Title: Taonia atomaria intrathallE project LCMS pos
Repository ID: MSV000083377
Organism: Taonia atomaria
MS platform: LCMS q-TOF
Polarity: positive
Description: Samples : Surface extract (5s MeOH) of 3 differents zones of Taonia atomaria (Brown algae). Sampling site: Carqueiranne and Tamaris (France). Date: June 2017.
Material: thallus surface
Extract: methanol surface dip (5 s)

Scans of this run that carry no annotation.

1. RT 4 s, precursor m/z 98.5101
97.0077/1.00
78.9967/0.18
60.9859/0.12
69.0327/0.03
80.0454/0.02
60.0447/0.02
56.9646/0.02
64.9271/0.01
85.0881/0.01

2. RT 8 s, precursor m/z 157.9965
58.0650/1.00
56.9647/0.81
131.9748/0.46
97.9684/0.44
125.0023/0.40
108.9575/0.40
84.9588/0.29
116.9752/0.27
97.0071/0.27
90.9479/0.22
106.9930/0.19
113.9634/0.18
154.9902/0.16
72.0802/0.16
56.9415/0.16
72.9369/0.15
85.0645/0.15
126.9676/0.15
83.0486/0.13
149.9852/0.10
149.0227/0.10
133.9744/0.09
97.9888/0.09
104.0316/0.09
102.0915/0.08
144.0935/0.08
152.9958/0.08
115.9657/0.08

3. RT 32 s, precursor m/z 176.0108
125.0023/1.00
106.9918/0.81
116.9763/0.69
97.0078/0.53
148.0184/0.39
78.9970/0.23
120.0236/0.07
130.0079/0.07
152.9973/0.07
176.0131/0.06
143.0129/0.06
88.9812/0.06
97.9686/0.06
72.9859/0.06
131.9745/0.05
139.0179/0.05
171.0350/0.04
63.0011/0.03
134.9873/0.03
158.0033/0.03
143.0393/0.02
113.9637/0.02
146.0294/0.02
108.9582/0.02
117.9789/0.01
159.9683/0.01
60.9862/0.01
86.0179/0.01

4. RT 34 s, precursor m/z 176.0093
125.0022/1.00
106.9917/0.97
116.9761/0.68
97.0077/0.61
148.0181/0.42
78.9970/0.24
120.0235/0.10
152.9971/0.09
130.0073/0.08
134.9865/0.07
176.0130/0.06
72.9861/0.06
143.0131/0.05
88.9811/0.05
158.0033/0.04
139.0182/0.04
90.9476/0.03
97.9687/0.03
63.0025/0.03
119.0492/0.03
171.0337/0.02
91.0548/0.02
72.9363/0.02
131.9745/0.02
143.0406/0.02
126.0053/0.02
117.9800/0.02
128.9496/0.02

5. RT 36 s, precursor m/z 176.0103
125.0026/1.00
106.9919/0.86
116.9761/0.75
97.0078/0.58
148.0188/0.41
78.9968/0.26
120.0236/0.10
176.0134/0.07
130.0073/0.07
152.9975/0.05
72.9864/0.05
63.0019/0.05
88.9816/0.05
131.9743/0.05
143.0137/0.05
158.0020/0.04
97.9684/0.04
134.9868/0.04
139.0172/0.02
128.9504/0.02
86.0182/0.02
113.9640/0.02
119.0494/0.02
55.9339/0.02
110.0085/0.02
146.0304/0.02
154.9644/0.02
153.9565/0.01

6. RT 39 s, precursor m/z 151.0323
123.0137/1.00
86.9925/0.73
114.9873/0.69
132.9975/0.46
110.0089/0.39
146.0293/0.38
128.0187/0.34
105.0032/0.30
97.0080/0.28
118.0340/0.17
124.0141/0.15
68.9818/0.10
116.9848/0.09
106.9915/0.09
111.0098/0.09
78.9971/0.09
87.9933/0.08
115.9881/0.08
125.0110/0.08
113.9631/0.07
125.0030/0.07
147.0307/0.07
88.9899/0.07
116.9762/0.06
106.0146/0.06
141.0503/0.06
133.9985/0.06
100.0240/0.05

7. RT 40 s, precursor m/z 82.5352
80.0340/1.00
71.0288/0.37
81.0331/0.14
56.0491/0.14
60.0440/0.10
53.0023/0.06
53.0144/0.06
78.0317/0.05
80.0042/0.05
79.0055/0.04
62.0233/0.04
58.9970/0.04
69.0572/0.03

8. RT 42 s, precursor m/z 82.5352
80.0343/1.00
71.0290/0.27
81.0332/0.16
58.9979/0.07
77.0089/0.07
78.0332/0.05
72.0276/0.04
72.0811/0.03
62.0232/0.02
69.0260/0.02
60.0216/0.02
79.0042/0.02
60.9956/0.01
79.0543/0.01
68.9913/0.01

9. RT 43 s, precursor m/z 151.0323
86.9929/1.00
105.0034/0.51
68.9820/0.44
114.9876/0.20
82.0138/0.20
123.0138/0.16
110.0086/0.16
128.0192/0.14
132.9981/0.12
100.0246/0.11
87.9939/0.11
88.9904/0.08
146.0293/0.08
66.0186/0.06
106.0044/0.06
118.0352/0.05
69.9829/0.05
70.9795/0.04
107.0009/0.04
115.9889/0.03
124.0145/0.02
96.9886/0.02
83.0148/0.02
116.9856/0.02
125.0112/0.02
111.0099/0.02
129.0198/0.02
84.0114/0.02

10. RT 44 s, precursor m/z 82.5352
80.0341/1.00
71.0289/0.39
81.0333/0.26
78.0330/0.09
58.9974/0.08
69.0278/0.07
51.0571/0.02
79.0079/0.02
72.0811/0.02
68.9932/0.02

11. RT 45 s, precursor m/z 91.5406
80.0345/1.00
71.0290/0.38
89.0396/0.14
58.9976/0.05
82.0134/0.05
81.0332/0.04
77.0083/0.04
83.0378/0.03
87.0419/0.03
62.0236/0.02
72.0286/0.02
78.0348/0.01
69.0268/0.01

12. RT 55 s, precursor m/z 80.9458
63.9976/1.00
79.0208/0.50
80.9478/0.17
59.0498/0.11
65.0011/0.11
62.0184/0.09
65.9941/0.08
46.9956/0.05

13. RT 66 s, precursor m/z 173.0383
146.0297/1.00
110.0089/0.49
123.0134/0.45
128.0188/0.41
118.0345/0.26
169.0451/0.25
86.0964/0.23
151.0087/0.22
148.0277/0.19
141.0515/0.17
147.0312/0.16
151.0354/0.10
114.9878/0.10
100.0238/0.10
125.0112/0.10
130.0182/0.09
106.9916/0.08
84.0433/0.08
132.9993/0.08
125.0020/0.08
112.0055/0.08
105.0032/0.07
119.0368/0.07
120.0329/0.07
129.0204/0.07
132.1022/0.07
137.0275/0.06
90.9035/0.05

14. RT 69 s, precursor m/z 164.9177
80.9478/1.00
123.0136/0.31
82.9435/0.27
118.0352/0.27
141.0515/0.24
69.0335/0.23
82.0136/0.14
146.0286/0.12
83.0128/0.11
45.0334/0.10
120.0798/0.09
164.9199/0.09
85.0297/0.09
122.0450/0.08
130.0647/0.08
151.0107/0.08
100.0263/0.08
119.9788/0.07
57.0341/0.07
160.0449/0.07
102.0324/0.07
61.0277/0.07
132.0813/0.06
95.0202/0.06
88.1130/0.06
137.0287/0.06
86.9931/0.06
161.0296/0.06

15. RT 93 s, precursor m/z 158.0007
136.0004/1.00
58.0649/0.71
99.9797/0.65
80.9473/0.29
131.9733/0.27
55.0174/0.25
117.9906/0.23
58.9530/0.23
126.9685/0.16
56.9418/0.15
62.9819/0.13
116.9767/0.13
55.0542/0.13
123.0130/0.12
56.9645/0.12
101.0074/0.11
69.0695/0.10
118.0349/0.10
138.9902/0.09
96.9716/0.09
154.9892/0.09
120.9809/0.09
123.0460/0.09
71.0508/0.08
137.9964/0.08
102.0905/0.08
136.9529/0.08
97.0067/0.07

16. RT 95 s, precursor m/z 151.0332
123.0140/1.00
146.0296/0.72
97.0082/0.47
61.0284/0.30
114.9875/0.28
86.9921/0.27
118.0348/0.21
132.9986/0.21
105.0037/0.18
87.0045/0.17
78.9973/0.17
128.0191/0.16
110.0088/0.15
45.0341/0.15
124.0143/0.11
125.0030/0.11
80.9473/0.10
113.9636/0.10
106.0149/0.08
96.0097/0.08
125.0130/0.08
100.0233/0.07
120.0238/0.07
106.9906/0.07
91.0540/0.07
110.0197/0.07
131.9743/0.07
91.0402/0.07

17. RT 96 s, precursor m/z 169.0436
146.0302/1.00
128.0191/0.65
110.0083/0.65
118.0351/0.43
123.0141/0.34
169.0464/0.28
147.0319/0.12
129.0211/0.11
151.0358/0.10
100.0247/0.10
111.0095/0.09
112.0066/0.09
141.0517/0.09
148.0297/0.07
97.0080/0.07
130.0161/0.07
105.0023/0.06
148.0196/0.06
128.9490/0.05
131.9299/0.04
88.9820/0.04
90.9038/0.04
125.0035/0.04
83.0142/0.04
82.0129/0.03
108.9144/0.03
144.9349/0.03
146.9621/0.03

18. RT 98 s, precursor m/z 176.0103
125.0025/1.00
106.9920/0.77
116.9765/0.72
97.0077/0.45
148.0191/0.37
146.0298/0.37
123.0140/0.21
110.0082/0.15
128.0194/0.15
78.9973/0.14
118.0351/0.09
169.0460/0.08
176.0134/0.08
147.0298/0.07
152.9965/0.07
120.0230/0.06
132.9974/0.06
88.9808/0.05
158.0020/0.05
130.0071/0.05
151.0084/0.05
72.9861/0.05
143.0134/0.05
134.9869/0.05
151.0352/0.04
63.0010/0.04
114.9874/0.04
120.0325/0.04

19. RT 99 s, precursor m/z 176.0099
125.0023/1.00
106.9920/0.73
116.9760/0.65
97.0078/0.45
148.0185/0.38
146.0299/0.24
110.0089/0.21
123.0139/0.17
128.0192/0.16
78.9966/0.15
147.0308/0.08
169.0453/0.08
130.0085/0.07
176.0135/0.07
143.0128/0.06
72.9862/0.06
152.9980/0.06
118.0346/0.06
111.0109/0.05
130.0163/0.05
120.0236/0.05
63.0016/0.05
139.0175/0.04
134.9877/0.04
86.9924/0.04
82.0129/0.04
88.9804/0.04
158.0039/0.04

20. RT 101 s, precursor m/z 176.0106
125.0023/1.00
106.9918/0.74
116.9762/0.47
97.0075/0.45
148.0178/0.38
146.0298/0.26
110.0086/0.19
78.9970/0.18
128.0189/0.15
120.0233/0.11
123.0139/0.11
151.0085/0.10
118.0348/0.09
169.0453/0.09
152.9972/0.07
147.0309/0.06
176.0129/0.06
130.0099/0.06
143.0130/0.06
134.9879/0.05
132.9969/0.05
91.0547/0.04
88.9816/0.04
129.0202/0.04
63.0019/0.04
112.0054/0.04
158.0024/0.04
113.9639/0.04

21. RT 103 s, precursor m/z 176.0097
125.0023/1.00
116.9760/0.69
106.9918/0.62
97.0076/0.52
148.0187/0.38
146.0298/0.31
78.9971/0.21
110.0083/0.16
120.0235/0.15
128.0192/0.15
130.0076/0.15
123.0128/0.10
118.0342/0.09
176.0127/0.07
72.9869/0.06
88.9810/0.06
152.9974/0.05
134.9868/0.05
171.0377/0.05
147.0305/0.05
112.0055/0.04
143.0126/0.04
151.0091/0.04
169.0453/0.04
139.0179/0.03
153.0079/0.03
114.9878/0.03
86.9925/0.03

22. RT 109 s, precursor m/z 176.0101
125.0026/1.00
106.9918/0.86
116.9762/0.69
97.0074/0.61
148.0184/0.39
146.0297/0.26
78.9969/0.20
110.0084/0.18
128.0189/0.15
123.0143/0.11
130.0078/0.10
120.0236/0.09
118.0351/0.08
72.9867/0.07
176.0138/0.06
143.0128/0.06
158.0027/0.06
171.0336/0.06
151.0079/0.05
147.0312/0.05
63.0019/0.05
88.9812/0.04
169.0463/0.04
152.9970/0.04
154.9902/0.04
105.0029/0.04
134.9872/0.04
141.0505/0.04

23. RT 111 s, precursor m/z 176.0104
125.0027/1.00
106.9920/0.74
116.9759/0.70
97.0076/0.44
148.0188/0.40
146.0302/0.24
110.0089/0.16
78.9971/0.12
120.0236/0.10
169.0464/0.09
128.0189/0.09
130.0082/0.08
123.0140/0.08
176.0139/0.07
72.9859/0.07
118.0356/0.07
143.0139/0.06
152.9971/0.06
158.0023/0.05
132.9971/0.04
134.9873/0.04
151.0099/0.04
114.9877/0.03
97.9690/0.03
171.0339/0.03
91.0547/0.03
119.0489/0.03
88.9814/0.03

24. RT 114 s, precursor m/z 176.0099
125.0027/1.00
106.9919/0.60
116.9761/0.50
97.0076/0.41
148.0189/0.32
146.0294/0.15
78.9964/0.14
130.0085/0.12
110.0088/0.09
128.0190/0.08
118.0346/0.07
123.0135/0.07
120.0240/0.07
72.9863/0.06
176.0135/0.06
152.9978/0.05
88.9812/0.05
169.0468/0.05
143.0132/0.04
134.9866/0.03
114.9876/0.03
151.0086/0.03
63.0020/0.03
129.0206/0.03
112.0066/0.03
158.0046/0.03
132.9989/0.02
55.9339/0.02

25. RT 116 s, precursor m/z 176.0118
125.0023/1.00
106.9920/0.80
116.9762/0.63
97.0077/0.51
148.0183/0.42
146.0301/0.22
78.9973/0.22
130.0074/0.12
110.0087/0.12
128.0195/0.11
169.0461/0.08
120.0237/0.08
176.0134/0.08
123.0137/0.06
118.0349/0.05
152.9977/0.05
129.0218/0.05
88.9811/0.05
158.0023/0.05
143.0133/0.05
97.9697/0.04
151.0087/0.04
134.9865/0.04
147.0296/0.03
112.0069/0.03
114.9874/0.03
171.0339/0.03
72.9869/0.03

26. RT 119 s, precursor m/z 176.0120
125.0023/1.00
106.9920/0.73
116.9764/0.59
97.0079/0.44
148.0186/0.28
146.0300/0.15
78.9967/0.13
128.0190/0.12
110.0090/0.10
120.0235/0.08
123.0136/0.08
118.0348/0.08
88.9814/0.08
152.9979/0.07
176.0152/0.07
72.9864/0.06
158.0018/0.06
130.0080/0.06
134.9863/0.05
171.0350/0.04
151.0090/0.04
63.0020/0.03
97.9682/0.03
143.0123/0.03
139.0178/0.03
86.9927/0.03
117.9798/0.03
105.0028/0.03

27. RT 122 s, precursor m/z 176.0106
125.0023/1.00
106.9917/0.79
116.9761/0.70
97.0075/0.40
148.0181/0.33
78.9970/0.19
146.0297/0.10
158.0031/0.08
176.0142/0.08
120.0238/0.07
130.0083/0.07
110.0085/0.07
152.9971/0.06
143.0127/0.06
118.0349/0.06
128.0196/0.05
88.9820/0.04
86.9931/0.04
134.9867/0.04
123.0142/0.04
97.9683/0.03
72.9867/0.03
169.0456/0.03
139.0181/0.03
126.0054/0.02
131.9746/0.02
147.0305/0.02
141.0510/0.02

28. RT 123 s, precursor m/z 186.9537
84.9597/1.00
138.9910/0.94
162.0070/0.45
146.0299/0.37
120.9806/0.28
125.9862/0.18
128.0179/0.18
139.0168/0.17
110.0062/0.13
97.0070/0.12
174.9830/0.12
106.9473/0.11
161.0066/0.11
102.9688/0.10
71.0507/0.10
166.9596/0.09
119.0358/0.09
185.0231/0.09
118.0339/0.09
126.9676/0.09
95.0869/0.09
136.0018/0.08
88.9537/0.08
138.9631/0.08
103.0430/0.07
184.9712/0.07
88.9859/0.07
112.0306/0.07

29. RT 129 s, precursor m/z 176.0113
125.0026/1.00
106.9917/0.78
116.9761/0.56
97.0075/0.54
148.0181/0.41
78.9970/0.23
146.0297/0.13
130.0077/0.10
152.9978/0.09
120.0236/0.08
143.0133/0.08
88.9818/0.07
176.0136/0.07
123.0132/0.06
128.0191/0.05
158.0025/0.05
72.9865/0.05
63.0022/0.05
118.0348/0.04
110.0083/0.04
97.9684/0.03
151.0090/0.03
131.9730/0.03
111.0086/0.03
169.0460/0.03
139.0174/0.02
91.0548/0.02
56.9645/0.02

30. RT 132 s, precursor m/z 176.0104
125.0023/1.00
106.9918/0.73
116.9764/0.63
97.0076/0.53
148.0183/0.38
78.9968/0.21
146.0299/0.11
120.0229/0.10
130.0079/0.10
110.0083/0.07
176.0131/0.07
88.9817/0.06
152.9977/0.05
158.0027/0.05
123.0135/0.05
128.0196/0.04
97.9682/0.04
134.9872/0.04
72.9861/0.04
143.0126/0.03
63.0022/0.03
151.0082/0.02
117.9794/0.02
139.0175/0.02
100.0241/0.02
86.9922/0.02
86.0179/0.02
90.9476/0.02

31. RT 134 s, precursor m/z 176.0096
106.9917/1.00
125.0023/0.99
116.9759/0.76
97.0075/0.56
148.0186/0.40
78.9972/0.24
130.0074/0.10
176.0130/0.10
120.0235/0.09
88.9812/0.08
146.0303/0.08
152.9971/0.08
63.0023/0.06
128.0187/0.06
158.0026/0.06
72.9861/0.06
134.9869/0.05
110.0084/0.05
123.0139/0.05
143.0131/0.04
171.0342/0.04
131.9742/0.04
97.9690/0.03
169.0465/0.03
151.0083/0.03
114.9876/0.03
118.0349/0.03
91.0545/0.02

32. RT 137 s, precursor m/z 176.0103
125.0025/1.00
106.9917/0.93
116.9760/0.79
97.0076/0.52
148.0188/0.43
78.9972/0.18
130.0074/0.12
88.9810/0.09
158.0025/0.08
176.0135/0.07
120.0235/0.07
72.9864/0.06
152.9981/0.06
128.0191/0.06
110.0086/0.06
123.0137/0.05
146.0304/0.05
63.0016/0.04
97.9686/0.04
143.0139/0.04
139.0178/0.04
108.9585/0.04
134.9864/0.03
171.0351/0.03
131.9740/0.03
128.9506/0.03
146.9607/0.03
132.9981/0.02

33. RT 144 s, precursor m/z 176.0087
125.0026/1.00
106.9919/0.91
116.9760/0.78
97.0078/0.68
148.0186/0.45
78.9970/0.26
146.0303/0.10
120.0235/0.10
130.0077/0.08
152.9974/0.07
88.9817/0.06
97.9690/0.06
72.9863/0.06
110.0088/0.06
134.9864/0.05
158.0036/0.05
63.0023/0.04
128.0195/0.04
143.0138/0.04
55.9341/0.03
169.0467/0.03
131.9762/0.03
139.0189/0.03
123.0149/0.03
81.0130/0.02
86.0185/0.02
108.9572/0.02
162.0365/0.02

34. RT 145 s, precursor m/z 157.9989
58.0649/1.00
56.9641/0.44
97.0073/0.30
84.9592/0.23
108.9587/0.23
136.0020/0.22
125.0014/0.20
85.0654/0.20
131.9746/0.19
154.9634/0.19
106.9926/0.16
56.9419/0.15
99.9795/0.14
116.9769/0.13
118.9420/0.12
97.9913/0.12
148.0205/0.12
149.9859/0.10
57.0694/0.10
90.9469/0.10
133.9743/0.09
137.9985/0.09
154.9911/0.09
55.0180/0.09
76.9325/0.09
138.9925/0.09
97.9686/0.08
115.9641/0.08

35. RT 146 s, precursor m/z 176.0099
125.0024/1.00
106.9917/0.96
116.9761/0.75
97.0077/0.58
148.0183/0.42
78.9967/0.21
120.0234/0.12
152.9968/0.09
176.0137/0.08
130.0074/0.07
146.0296/0.06
158.0021/0.05
88.9811/0.05
143.0121/0.05
72.9859/0.04
123.0131/0.04
134.9867/0.03
110.0095/0.03
118.0338/0.03
97.9690/0.03
63.0027/0.03
128.0197/0.02
171.0346/0.02
131.9740/0.02
91.0554/0.02
169.0467/0.02
139.0170/0.02
143.0387/0.02

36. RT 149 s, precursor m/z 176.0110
125.0021/1.00
106.9918/0.80
116.9761/0.68
97.0076/0.53
148.0182/0.42
78.9966/0.20
120.0237/0.10
130.0084/0.08
146.0291/0.06
176.0137/0.06
152.9971/0.05
72.9862/0.04
63.0019/0.04
134.9872/0.04
158.0023/0.04
143.0126/0.04
97.9682/0.04
139.0180/0.04
171.0342/0.03
88.9816/0.03
128.0187/0.03
118.0350/0.02
110.0095/0.02
90.9484/0.02
91.0545/0.02
159.9703/0.01
131.9729/0.01
151.0116/0.01

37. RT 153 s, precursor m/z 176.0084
125.0024/1.00
106.9918/0.97
116.9761/0.79
97.0077/0.62
148.0185/0.41
78.9968/0.28
120.0238/0.10
130.0074/0.10
146.0294/0.06
158.0022/0.06
63.0017/0.05
134.9867/0.05
110.0082/0.05
72.9860/0.05
143.0131/0.04
152.9969/0.04
97.9690/0.04
88.9815/0.03
128.0192/0.03
131.9737/0.02
147.0321/0.02
123.0133/0.02
171.0342/0.02
86.0182/0.02
139.0179/0.02
91.0538/0.02
55.9341/0.02
146.9615/0.02

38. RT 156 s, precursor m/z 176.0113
125.0024/1.00
106.9916/0.95
116.9759/0.80
97.0077/0.58
148.0184/0.44
78.9966/0.23
130.0076/0.09
120.0236/0.08
158.0028/0.07
152.9971/0.06
88.9813/0.06
176.0134/0.06
72.9859/0.05
134.9866/0.05
146.0298/0.04
110.0079/0.04
143.0124/0.03
171.0345/0.03
143.0394/0.03
128.0193/0.03
63.0019/0.02
139.0187/0.02
123.0131/0.02
97.9688/0.02
102.0126/0.02
113.9643/0.02
118.0352/0.02
119.0501/0.02

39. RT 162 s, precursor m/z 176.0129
125.0024/1.00
106.9919/0.95
116.9761/0.74
97.0076/0.48
148.0182/0.40
78.9971/0.19
120.0233/0.10
130.0077/0.09
176.0131/0.07
152.9969/0.06
158.0027/0.06
134.9863/0.06
88.9809/0.05
72.9867/0.05
146.0299/0.05
143.0133/0.05
63.0018/0.04
97.9683/0.03
128.0188/0.03
110.0086/0.02
146.9615/0.02
154.9642/0.02
113.9629/0.02
131.9732/0.02
171.0335/0.01
151.0107/0.01
81.0123/0.01
91.0557/0.01

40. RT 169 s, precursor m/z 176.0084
125.0021/1.00
106.9917/0.93
116.9760/0.81
97.0076/0.61
148.0179/0.40
78.9968/0.24
130.0075/0.10
88.9812/0.07
120.0230/0.07
72.9860/0.06
158.0025/0.06
152.9973/0.06
63.0017/0.06
97.9688/0.05
134.9867/0.03
110.0080/0.03
143.0122/0.03
146.0300/0.03
123.0128/0.03
118.0339/0.02
107.9949/0.02
117.9797/0.02
149.0214/0.02
131.9743/0.02
171.0340/0.02
143.0389/0.02
139.0166/0.02
128.0191/0.02

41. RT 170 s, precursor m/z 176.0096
125.0024/1.00
106.9916/1.00
116.9758/0.86
97.0076/0.60
148.0182/0.39
78.9969/0.27
130.0074/0.11
176.0133/0.09
152.9972/0.08
88.9811/0.07
120.0234/0.07
63.0018/0.06
72.9861/0.06
134.9863/0.05
158.0031/0.05
143.0128/0.04
131.9738/0.03
55.9341/0.03
146.0295/0.03
110.0081/0.03
97.9681/0.02
113.9629/0.02
171.0348/0.02
139.0178/0.02
153.9550/0.02
128.0188/0.02
91.0540/0.02
151.0088/0.02

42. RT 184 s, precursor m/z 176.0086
106.9918/1.00
125.0020/0.95
116.9760/0.82
97.0077/0.70
148.0183/0.47
78.9971/0.28
120.0229/0.11
130.0070/0.09
88.9815/0.08
152.9972/0.07
72.9863/0.07
63.0015/0.06
143.0126/0.06
134.9867/0.06
158.0028/0.05
171.0339/0.04
139.0174/0.03
97.9677/0.03
146.0294/0.02
91.0553/0.02
131.9743/0.02
86.0183/0.02
108.9583/0.02
153.9561/0.02
128.0179/0.02
143.0396/0.02
123.0128/0.02
146.9595/0.02

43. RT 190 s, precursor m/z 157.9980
58.0648/1.00
56.9648/0.66
125.0022/0.50
131.9742/0.38
84.9590/0.31
97.0081/0.26
138.9904/0.22
97.9683/0.22
97.9914/0.21
136.0021/0.20
67.0546/0.16
55.0178/0.16
95.0851/0.14
113.9624/0.14
56.9417/0.12
97.0278/0.12
71.0493/0.11
83.0484/0.11
99.9804/0.11
106.9920/0.10
85.0672/0.10
154.9626/0.10
148.0173/0.09
129.0697/0.09
63.0017/0.09
134.0126/0.09
139.9892/0.09
95.9728/0.08

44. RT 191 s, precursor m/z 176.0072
125.0026/1.00
106.9918/0.88
116.9761/0.81
97.0077/0.61
148.0185/0.44
78.9968/0.29
120.0231/0.10
130.0080/0.09
152.9973/0.08
158.0024/0.07
63.0021/0.07
88.9815/0.07
134.9863/0.05
97.9688/0.05
143.0129/0.05
72.9861/0.05
139.0177/0.02
146.0285/0.02
146.9615/0.02
143.0392/0.02
131.9744/0.02
171.0338/0.02
107.9954/0.02
119.0484/0.02
102.0122/0.02
117.9790/0.02
112.0058/0.01
125.9605/0.01

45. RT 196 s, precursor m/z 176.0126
125.0025/1.00
106.9919/0.95
116.9762/0.79
97.0078/0.66
148.0183/0.42
78.9966/0.28
130.0077/0.10
176.0128/0.08
120.0235/0.08
152.9975/0.07
158.0036/0.06
134.9866/0.05
63.0022/0.05
88.9808/0.05
72.9865/0.04
97.9689/0.03
86.0183/0.03
55.9340/0.03
143.0149/0.03
139.0180/0.03
143.0401/0.02
91.0545/0.02
131.9744/0.02
171.0342/0.02
153.9573/0.02
146.9620/0.02
110.0088/0.02
146.0289/0.02

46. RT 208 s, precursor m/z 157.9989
58.0651/1.00
56.9644/0.68
97.0081/0.46
125.0023/0.45
85.0648/0.27
97.9685/0.27
138.9923/0.26
113.9633/0.23
131.9738/0.23
106.9909/0.21
84.9590/0.20
56.9421/0.17
108.9580/0.16
154.9903/0.15
81.0688/0.15
83.0489/0.14
95.0847/0.14
133.9743/0.14
118.9411/0.13
57.0706/0.12
72.0807/0.12
120.0246/0.12
74.9526/0.12
148.0187/0.12
67.0532/0.11
102.0918/0.10
116.9763/0.10
90.9517/0.10

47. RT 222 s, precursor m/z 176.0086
125.0023/1.00
106.9918/0.93
116.9760/0.72
97.0076/0.58
148.0182/0.39
78.9970/0.31
130.0078/0.10
120.0234/0.09
72.9862/0.07
176.0125/0.07
63.0022/0.06
152.9978/0.06
158.0029/0.06
134.9863/0.05
88.9816/0.05
143.0137/0.04
146.0295/0.03
139.0180/0.03
131.9747/0.02
171.0343/0.02
117.9779/0.02
86.0170/0.02
117.9334/0.02
143.0393/0.02
91.0544/0.01
60.9867/0.01
126.0051/0.01
56.9643/0.01

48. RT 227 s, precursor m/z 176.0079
106.9917/1.00
125.0024/0.98
116.9762/0.78
97.0076/0.65
148.0185/0.41
78.9968/0.27
130.0079/0.10
120.0234/0.09
158.0030/0.08
152.9972/0.08
63.0021/0.07
72.9858/0.07
97.9684/0.06
88.9811/0.06
134.9870/0.05
171.0349/0.03
139.0181/0.03
143.0127/0.03
86.0176/0.03
146.0296/0.03
143.0389/0.02
55.9340/0.02
128.0187/0.02
91.0551/0.02
117.9801/0.02
128.9507/0.02
149.0197/0.01
72.9360/0.01

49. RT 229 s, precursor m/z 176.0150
125.0024/1.00
106.9917/0.98
116.9760/0.77
97.0078/0.72
148.0182/0.39
78.9968/0.26
120.0233/0.10
130.0078/0.09
152.9974/0.08
158.0027/0.07
88.9815/0.07
72.9859/0.06
134.9868/0.06
63.0017/0.05
176.0135/0.05
143.0132/0.04
171.0352/0.04
139.0181/0.03
131.9749/0.02
117.9792/0.02
146.9601/0.02
55.9344/0.02
127.0062/0.02
86.0174/0.02
113.9640/0.02
91.0540/0.02
146.0305/0.02
149.0209/0.01

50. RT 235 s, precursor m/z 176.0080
106.9918/1.00
125.0023/0.97
116.9762/0.80
97.0078/0.71
148.0187/0.36
78.9972/0.29
130.0075/0.10
120.0235/0.10
88.9811/0.09
152.9975/0.08
158.0027/0.08
143.0129/0.06
72.9860/0.04
97.9685/0.04
134.9870/0.04
63.0015/0.04
171.0341/0.04
146.0298/0.03
139.0183/0.03
86.0176/0.03
131.9732/0.02
128.0191/0.02
117.9805/0.02
108.9576/0.02
107.9951/0.01
91.0546/0.01
149.0218/0.01
81.0137/0.01

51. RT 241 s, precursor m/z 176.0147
125.0024/1.00
106.9918/0.87
116.9760/0.75
97.0078/0.68
148.0186/0.46
78.9969/0.27
120.0234/0.10
130.0078/0.10
72.9863/0.09
88.9815/0.07
176.0134/0.07
158.0026/0.07
152.9976/0.06
63.0017/0.06
134.9871/0.06
143.0129/0.03
143.0390/0.02
60.9861/0.02
139.0184/0.02
149.0202/0.02
171.0323/0.02
91.0546/0.02
97.9687/0.02
86.0169/0.02
127.0071/0.02
131.9745/0.02
146.0291/0.02
118.9424/0.02
